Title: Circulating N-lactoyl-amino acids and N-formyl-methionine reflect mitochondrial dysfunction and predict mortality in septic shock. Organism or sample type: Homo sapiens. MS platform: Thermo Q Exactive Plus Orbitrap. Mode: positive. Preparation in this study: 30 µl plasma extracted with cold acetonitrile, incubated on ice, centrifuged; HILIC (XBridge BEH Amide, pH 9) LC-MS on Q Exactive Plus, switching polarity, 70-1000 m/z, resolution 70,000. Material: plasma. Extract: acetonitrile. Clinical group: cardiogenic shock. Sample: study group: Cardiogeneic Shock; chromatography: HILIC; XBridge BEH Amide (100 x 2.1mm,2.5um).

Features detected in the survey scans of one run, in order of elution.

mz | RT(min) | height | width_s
297.089 | 3.97 | 4.9e4 | 6
182.081 | 3.99 | 3.1e5 | 9
325.176 | 3.99 | 2.4e5 | 5
164.071 | 3.99 | 1.4e5 | 8
347.158 | 3.99 | 8.5e4 | 8
183.069 | 3.99 | 8.1e4 | 9
195.088 | 3.99 | 6.5e4 | 10
580.105 | 3.99 | 6.3e4 | 11
753.795 | 4.01 | 2.3e5 | 9
104.992 | 4.01 | 2.1e5 | 14
739.120 | 4.01 | 1.9e5 | 10
724.444 | 4.01 | 1.8e5 | 10
769.140 | 4.01 | 1.5e5 | 9
226.098 | 4.01 | 1.5e5 | 7
176.038 | 4.01 | 1.4e5 | 7
613.375 | 4.01 | 1.0e5 | 16
602.874 | 4.01 | 7.8e4 | 9
189.087 | 4.01 | 7.1e4 | 5
580.356 | 4.01 | 5.8e4 | 10
128.954 | 4.01 | 5.3e4 | 5
244.154 | 4.03 | 4.7e5 | 9
146.060 | 4.03 | 3.9e5 | 4
428.301 | 4.03 | 2.0e5 | 5
525.330 | 4.03 | 1.6e5 | 6
307.020 | 4.03 | 1.5e5 | 5
613.125 | 4.03 | 1.2e5 | 16
601.867 | 4.03 | 1.1e5 | 14
73.076 | 4.03 | 1.1e5 | 37
603.126 | 4.03 | 8.0e4 | 7
646.645 | 4.03 | 5.5e4 | 6
157.076 | 4.05 | 2.2e5 | 8
624.131 | 4.05 | 2.0e5 | 12
265.035 | 4.05 | 1.6e5 | 6
646.144 | 4.05 | 1.5e5 | 12
635.893 | 4.05 | 1.4e5 | 10
635.137 | 4.05 | 1.4e5 | 15
623.880 | 4.05 | 1.4e5 | 12
841.845 | 4.05 | 1.2e5 | 9
176.128 | 4.05 | 9.1e4 | 14
591.361 | 4.05 | 6.9e4 | 12
146.060 | 4.07 | 7.5e5 | 7
462.197 | 4.07 | 6.8e5 | 6
409.187 | 4.07 | 6.1e5 | 5
526.301 | 4.07 | 5.2e5 | 6
132.081 | 4.07 | 3.7e5 | 7
796.477 | 4.07 | 3.1e5 | 13
560.306 | 4.07 | 3.0e5 | 5
467.152 | 4.07 | 2.8e5 | 7
768.470 | 4.07 | 2.8e5 | 10
783.145 | 4.07 | 2.7e5 | 10
130.065 | 4.07 | 2.6e5 | 8
206.095 | 4.07 | 2.2e5 | 7
797.821 | 4.07 | 2.2e5 | 10
170.060 | 4.07 | 1.9e5 | 5
431.169 | 4.07 | 1.9e5 | 5
251.128 | 4.07 | 1.8e5 | 6
636.145 | 4.07 | 1.6e5 | 9
856.858 | 4.07 | 1.5e5 | 5
634.886 | 4.07 | 1.5e5 | 13
613.880 | 4.07 | 1.4e5 | 7
612.874 | 4.07 | 1.4e5 | 16
209.117 | 4.07 | 1.3e5 | 5
565.262 | 4.07 | 1.2e5 | 5
143.073 | 4.07 | 1.1e5 | 7
344.102 | 4.07 | 1.0e5 | 5
657.906 | 4.07 | 9.8e4 | 9
857.193 | 4.07 | 9.4e4 | 8
142.065 | 4.07 | 6.4e4 | 7
668.658 | 4.07 | 6.0e4 | 12
260.047 | 4.09 | 8.6e5 | 5
408.251 | 4.09 | 6.0e5 | 5
144.081 | 4.09 | 5.8e5 | 8
275.074 | 4.09 | 5.5e5 | 6
297.005 | 4.09 | 5.1e5 | 5
317.102 | 4.09 | 4.9e5 | 5
430.265 | 4.09 | 4.8e5 | 5
353.171 | 4.09 | 3.8e5 | 9
453.151 | 4.09 | 3.5e5 | 6
156.102 | 4.09 | 3.3e5 | 6
319.981 | 4.09 | 3.0e5 | 3
781.803 | 4.09 | 3.0e5 | 16
767.127 | 4.09 | 3.0e5 | 16
840.504 | 4.09 | 2.9e5 | 6
125.004 | 4.09 | 2.8e5 | 5
276.017 | 4.09 | 2.7e5 | 3
180.102 | 4.09 | 2.4e5 | 9
77.038 | 4.09 | 2.3e5 | 6
753.121 | 4.09 | 2.3e5 | 16
475.133 | 4.09 | 2.1e5 | 7
855.178 | 4.09 | 2.1e5 | 6
452.277 | 4.09 | 2.1e5 | 7
291.048 | 4.09 | 2.1e5 | 6
607.312 | 4.09 | 2.0e5 | 12
701.176 | 4.09 | 2.0e5 | 8
825.829 | 4.09 | 1.9e5 | 10
678.912 | 4.09 | 1.8e5 | 5
667.906 | 4.09 | 1.6e5 | 8
646.900 | 4.09 | 1.6e5 | 8
117.057 | 4.09 | 1.5e5 | 7
436.122 | 4.09 | 1.4e5 | 7
680.420 | 4.09 | 1.3e5 | 16
701.427 | 4.09 | 1.3e5 | 7
602.117 | 4.09 | 1.3e5 | 16
690.925 | 4.09 | 1.2e5 | 7
645.893 | 4.09 | 1.2e5 | 16
355.186 | 4.09 | 1.2e5 | 6
135.003 | 4.09 | 1.2e5 | 5
138.013 | 4.09 | 1.1e5 | 14
494.288 | 4.09 | 1.1e5 | 5
679.665 | 4.09 | 1.1e5 | 7
115.039 | 4.09 | 1.1e5 | 6
323.197 | 4.09 | 1.0e5 | 13
631.310 | 4.09 | 9.8e4 | 6
97.028 | 4.09 | 9.7e4 | 5
885.872 | 4.09 | 9.7e4 | 6
712.184 | 4.09 | 9.6e4 | 9
734.447 | 4.09 | 9.6e4 | 9
128.107 | 4.09 | 9.1e4 | 7
871.196 | 4.09 | 8.8e4 | 6
899.204 | 4.09 | 8.8e4 | 6
474.291 | 4.09 | 8.2e4 | 5
219.077 | 4.09 | 7.7e4 | 18
300.134 | 4.09 | 5.8e4 | 14
364.225 | 4.11 | 1.0e6 | 5
609.328 | 4.11 | 1.0e6 | 7
167.084 | 4.11 | 7.9e5 | 7
386.238 | 4.11 | 7.7e5 | 5
91.054 | 4.11 | 7.5e5 | 7
428.249 | 4.11 | 5.4e5 | 6
190.086 | 4.11 | 5.2e5 | 6
207.113 | 4.11 | 4.3e5 | 6
342.212 | 4.11 | 4.3e5 | 6
456.213 | 4.11 | 4.0e5 | 7
710.415 | 4.11 | 3.8e5 | 3
668.401 | 4.11 | 3.6e5 | 6
611.344 | 4.11 | 3.5e5 | 7
303.170 | 4.11 | 3.3e5 | 7
450.262 | 4.11 | 3.2e5 | 5
811.154 | 4.11 | 3.1e5 | 10
321.181 | 4.11 | 3.1e5 | 6
657.401 | 4.11 | 2.6e5 | 8
472.275 | 4.11 | 2.6e5 | 5
668.157 | 4.11 | 2.4e5 | 6
657.150 | 4.11 | 2.0e5 | 10
641.318 | 4.11 | 2.0e5 | 8
643.333 | 4.11 | 1.9e5 | 6
625.323 | 4.11 | 1.8e5 | 8
74.024 | 4.11 | 1.5e5 | 7
884.864 | 4.11 | 1.4e5 | 8
869.855 | 4.11 | 1.4e5 | 9
102.046 | 4.11 | 1.4e5 | 6
656.899 | 4.11 | 1.3e5 | 12
355.712 | 4.11 | 1.3e5 | 5
711.931 | 4.11 | 1.2e5 | 7
470.229 | 4.11 | 1.2e5 | 6
148.076 | 4.11 | 1.1e5 | 7
794.436 | 4.11 | 1.1e5 | 6
928.555 | 4.11 | 1.1e5 | 7
639.302 | 4.11 | 9.9e4 | 14
117.114 | 4.11 | 8.4e4 | 29
623.307 | 4.11 | 7.9e4 | 12
105.070 | 4.11 | 7.6e4 | 7
758.568 | 4.11 | 5.7e4 | 15
107.049 | 4.13 | 1.1e6 | 7
666.389 | 4.13 | 8.9e5 | 5
86.096 | 4.13 | 7.6e5 | 6
94.065 | 4.13 | 7.2e5 | 7
384.222 | 4.13 | 6.7e5 | 5
406.236 | 4.13 | 6.1e5 | 6
198.062 | 4.13 | 6.0e5 | 5
477.213 | 4.13 | 5.8e5 | 10
247.048 | 4.13 | 5.7e5 | 6
136.076 | 4.13 | 5.4e5 | 7
253.056 | 4.13 | 4.3e5 | 7
121.078 | 4.13 | 3.7e5 | 6
362.209 | 4.13 | 3.5e5 | 5
750.411 | 4.13 | 2.7e5 | 5
234.167 | 4.13 | 2.6e5 | 6
397.111 | 4.13 | 2.5e5 | 5
115.075 | 4.13 | 2.4e5 | 7
220.044 | 4.13 | 2.1e5 | 5
93.070 | 4.13 | 1.7e5 | 6
673.308 | 4.13 | 1.7e5 | 7
214.144 | 4.13 | 1.6e5 | 13
79.054 | 4.13 | 1.5e5 | 6
314.149 | 4.13 | 1.4e5 | 8
275.124 | 4.13 | 1.4e5 | 5
226.024 | 4.13 | 1.3e5 | 8
417.165 | 4.13 | 1.1e5 | 9
690.170 | 4.13 | 1.1e5 | 9
841.507 | 4.13 | 1.1e5 | 8
380.256 | 4.13 | 1.0e5 | 18
121.065 | 4.13 | 8.5e4 | 7
371.124 | 4.13 | 8.5e4 | 6
689.919 | 4.13 | 7.8e4 | 15
110.071 | 4.13 | 7.7e4 | 52
651.371 | 4.15 | 8.0e5 | 6
794.468 | 4.15 | 5.8e5 | 5
662.359 | 4.15 | 4.8e5 | 6
706.385 | 4.15 | 4.0e5 | 5
673.353 | 4.15 | 3.7e5 | 6
319.069 | 4.15 | 3.1e5 | 5
85.028 | 4.15 | 2.8e5 | 8
399.326 | 4.15 | 2.6e5 | 5
679.164 | 4.15 | 1.9e5 | 9
381.315 | 4.15 | 1.8e5 | 5
323.160 | 4.15 | 1.7e5 | 9
228.027 | 4.15 | 1.6e5 | 5
257.155 | 4.15 | 1.2e5 | 5
206.045 | 4.15 | 1.2e5 | 7
163.087 | 4.15 | 1.0e5 | 6
167.259 | 4.15 | 9.6e4 | 6
267.123 | 4.15 | 5.5e4 | 8
618.333 | 4.17 | 5.6e5 | 5
149.019 | 4.17 | 4.9e5 | 5
296.149 | 4.17 | 4.3e5 | 5
615.315 | 4.17 | 4.2e5 | 9
74.071 | 4.17 | 2.9e5 | 6
629.389 | 4.17 | 2.8e5 | 9
664.368 | 4.17 | 2.1e5 | 6
417.336 | 4.17 | 1.9e5 | 5
644.400 | 4.17 | 1.4e5 | 5
268.009 | 4.17 | 1.0e5 | 8
884.530 | 4.17 | 6.1e4 | 12
228.232 | 4.17 | 4.8e4 | 27
154.050 | 4.19 | 6.2e5 | 5
256.118 | 4.19 | 4.5e5 | 6
574.306 | 4.19 | 3.9e5 | 6
303.084 | 4.19 | 2.7e5 | 7
154.061 | 4.19 | 1.9e5 | 5
451.136 | 4.19 | 1.8e5 | 9
309.142 | 4.19 | 1.4e5 | 8
203.053 | 4.19 | 9.9e4 | 12
173.092 | 4.19 | 9.0e4 | 13
261.094 | 4.19 | 5.0e4 | 15
132.095 | 4.21 | 4.3e5 | 8
326.146 | 4.21 | 2.5e5 | 9
247.112 | 4.21 | 2.0e5 | 6
153.066 | 4.21 | 1.2e5 | 9
223.021 | 4.21 | 7.9e4 | 8
660.331 | 4.21 | 6.1e4 | 11
402.233 | 4.23 | 1.2e6 | 6
133.099 | 4.23 | 4.9e5 | 4
217.118 | 4.23 | 2.6e5 | 6
760.485 | 4.23 | 2.3e5 | 6
530.281 | 4.23 | 2.2e5 | 6
407.189 | 4.23 | 1.5e5 | 7
412.196 | 4.23 | 1.0e5 | 5
727.985 | 4.23 | 1.0e5 | 6
693.362 | 4.23 | 9.8e4 | 6
363.126 | 4.23 | 7.5e4 | 5
126.066 | 4.23 | 6.4e4 | 20
698.311 | 4.23 | 4.8e4 | 17
176.066 | 4.24 | 1.2e6 | 6
183.074 | 4.24 | 5.6e5 | 5
363.162 | 4.24 | 3.2e5 | 5
657.313 | 4.24 | 3.1e5 | 14
161.092 | 4.24 | 2.0e5 | 5
304.212 | 4.24 | 1.8e5 | 16
188.092 | 4.24 | 1.8e5 | 5
234.024 | 4.24 | 1.4e5 | 5
340.102 | 4.24 | 1.3e5 | 5
655.297 | 4.24 | 1.3e5 | 13
642.384 | 4.24 | 1.2e5 | 5
192.039 | 4.24 | 7.7e4 | 5
689.302 | 4.24 | 6.2e4 | 21
616.260 | 4.24 | 5.7e4 | 7
263.056 | 4.24 | 5.7e4 | 8
257.074 | 4.26 | 5.4e5 | 6
297.154 | 4.26 | 4.4e5 | 5
319.136 | 4.26 | 3.7e5 | 5
217.068 | 4.26 | 3.7e5 | 8
305.186 | 4.26 | 3.5e5 | 15
675.324 | 4.26 | 2.9e5 | 6
173.129 | 4.26 | 2.8e5 | 6
273.048 | 4.26 | 2.3e5 | 6
691.318 | 4.26 | 1.9e5 | 5
344.194 | 4.26 | 1.8e5 | 6
620.400 | 4.26 | 1.7e5 | 8
146.118 | 4.26 | 1.6e5 | 6
176.139 | 4.26 | 1.5e5 | 8
184.064 | 4.26 | 1.4e5 | 7
486.255 | 4.26 | 1.3e5 | 5
521.214 | 4.26 | 1.2e5 | 5
131.278 | 4.26 | 1.2e5 | 6
191.081 | 4.26 | 9.3e4 | 7
402.285 | 4.26 | 9.2e4 | 7
606.328 | 4.26 | 9.0e4 | 7
150.077 | 4.26 | 8.4e4 | 6
266.105 | 4.26 | 5.8e4 | 20
75.031 | 4.26 | 5.7e4 | 5
142.061 | 4.26 | 5.5e4 | 8
159.076 | 4.26 | 5.3e4 | 8
216.084 | 4.26 | 5.1e4 | 6
176.029 | 4.28 | 6.4e5 | 5
137.069 | 4.28 | 5.3e5 | 7
154.084 | 4.28 | 4.8e5 | 6
90.055 | 4.28 | 2.5e5 | 5
355.263 | 4.28 | 2.5e5 | 10
243.084 | 4.28 | 2.0e5 | 5
187.058 | 4.28 | 1.6e5 | 8
616.345 | 4.28 | 1.2e5 | 7
97.076 | 4.28 | 1.1e5 | 11
286.114 | 4.28 | 9.0e4 | 7
371.032 | 4.28 | 8.9e4 | 6
288.180 | 4.28 | 7.4e4 | 16
93.065 | 4.28 | 6.6e4 | 5
70.065 | 4.28 | 5.9e4 | 10
227.088 | 4.28 | 5.4e4 | 6
111.092 | 4.28 | 5.0e4 | 24
283.033 | 4.30 | 5.7e5 | 7
640.369 | 4.30 | 3.8e5 | 6
190.155 | 4.30 | 2.3e5 | 6
277.105 | 4.30 | 1.6e5 | 6
380.095 | 4.30 | 1.4e5 | 5
177.069 | 4.30 | 1.4e5 | 10
196.060 | 4.30 | 1.1e5 | 5
121.029 | 4.30 | 1.1e5 | 4
253.128 | 4.32 | 1.1e6 | 5
270.155 | 4.32 | 1.1e6 | 5
245.077 | 4.32 | 5.7e5 | 7
289.041 | 4.32 | 4.8e5 | 7
275.110 | 4.32 | 3.9e5 | 6
561.073 | 4.32 | 3.3e5 | 6
618.384 | 4.32 | 3.3e5 | 8
576.106 | 4.32 | 2.8e5 | 6
230.139 | 4.32 | 2.0e5 | 7
209.056 | 4.32 | 1.6e5 | 7
533.110 | 4.32 | 1.5e5 | 5
582.126 | 4.32 | 1.4e5 | 6
598.088 | 4.32 | 9.5e4 | 6
305.014 | 4.32 | 8.0e4 | 5
255.134 | 4.32 | 7.8e4 | 5
155.045 | 4.32 | 7.6e4 | 5
255.123 | 4.32 | 7.4e4 | 5
760.460 | 4.32 | 6.3e4 | 6
738.698 | 4.32 | 6.0e4 | 6
286.061 | 4.32 | 5.8e4 | 6
242.068 | 4.34 | 1.0e6 | 6
519.088 | 4.34 | 5.8e5 | 7
396.043 | 4.34 | 4.2e5 | 8
142.086 | 4.34 | 2.8e5 | 7
374.035 | 4.34 | 2.6e5 | 7
158.118 | 4.34 | 1.9e5 | 8
160.043 | 4.34 | 1.6e5 | 6
551.210 | 4.34 | 1.1e5 | 10
263.139 | 4.34 | 1.0e5 | 6
793.731 | 4.34 | 9.0e4 | 6
815.744 | 4.34 | 8.7e4 | 6
782.976 | 4.34 | 8.7e4 | 10
390.009 | 4.34 | 8.4e4 | 5
473.064 | 4.34 | 8.1e4 | 5
804.737 | 4.34 | 7.8e4 | 8
324.058 | 4.34 | 7.8e4 | 7
210.021 | 4.34 | 7.2e4 | 6
749.956 | 4.34 | 6.0e4 | 8
125.004 | 4.34 | 5.6e4 | 10
760.712 | 4.34 | 5.2e4 | 8
770.711 | 4.34 | 4.9e4 | 11
314.123 | 4.36 | 3.3e5 | 5
546.254 | 4.36 | 2.5e5 | 7
258.074 | 4.36 | 2.2e5 | 4
289.060 | 4.36 | 1.5e5 | 5
771.718 | 4.36 | 9.8e4 | 7
400.269 | 4.36 | 9.4e4 | 8
827.001 | 4.36 | 8.1e4 | 8
771.467 | 4.36 | 7.6e4 | 13
159.113 | 4.36 | 6.8e4 | 11
793.480 | 4.36 | 5.5e4 | 7
606.348 | 4.36 | 5.2e4 | 7
814.736 | 4.36 | 5.2e4 | 10
268.090 | 4.38 | 1.0e6 | 6
209.102 | 4.38 | 9.9e5 | 5
632.400 | 4.38 | 7.0e5 | 5
189.073 | 4.38 | 5.5e5 | 7
637.355 | 4.38 | 5.4e5 | 6
231.084 | 4.38 | 4.8e5 | 5
615.374 | 4.38 | 4.4e5 | 6
403.320 | 4.38 | 3.7e5 | 5
385.310 | 4.38 | 3.3e5 | 6
124.076 | 4.38 | 2.8e5 | 7
284.064 | 4.38 | 2.4e5 | 6
597.363 | 4.38 | 2.3e5 | 6
344.158 | 4.38 | 2.2e5 | 6
226.128 | 4.38 | 2.0e5 | 4
380.229 | 4.38 | 1.1e5 | 5
512.343 | 4.38 | 1.1e5 | 5
610.359 | 4.38 | 1.0e5 | 10
782.725 | 4.38 | 1.0e5 | 8
838.008 | 4.38 | 1.0e5 | 6
815.493 | 4.38 | 8.6e4 | 5
826.751 | 4.38 | 8.2e4 | 7
561.342 | 4.38 | 6.4e4 | 5
837.757 | 4.38 | 6.0e4 | 8
860.021 | 4.38 | 6.0e4 | 6
230.150 | 4.38 | 6.0e4 | 8
413.017 | 4.38 | 5.9e4 | 5
247.106 | 4.38 | 5.1e4 | 6
870.776 | 4.38 | 4.8e4 | 5
100.076 | 4.40 | 7.5e5 | 5
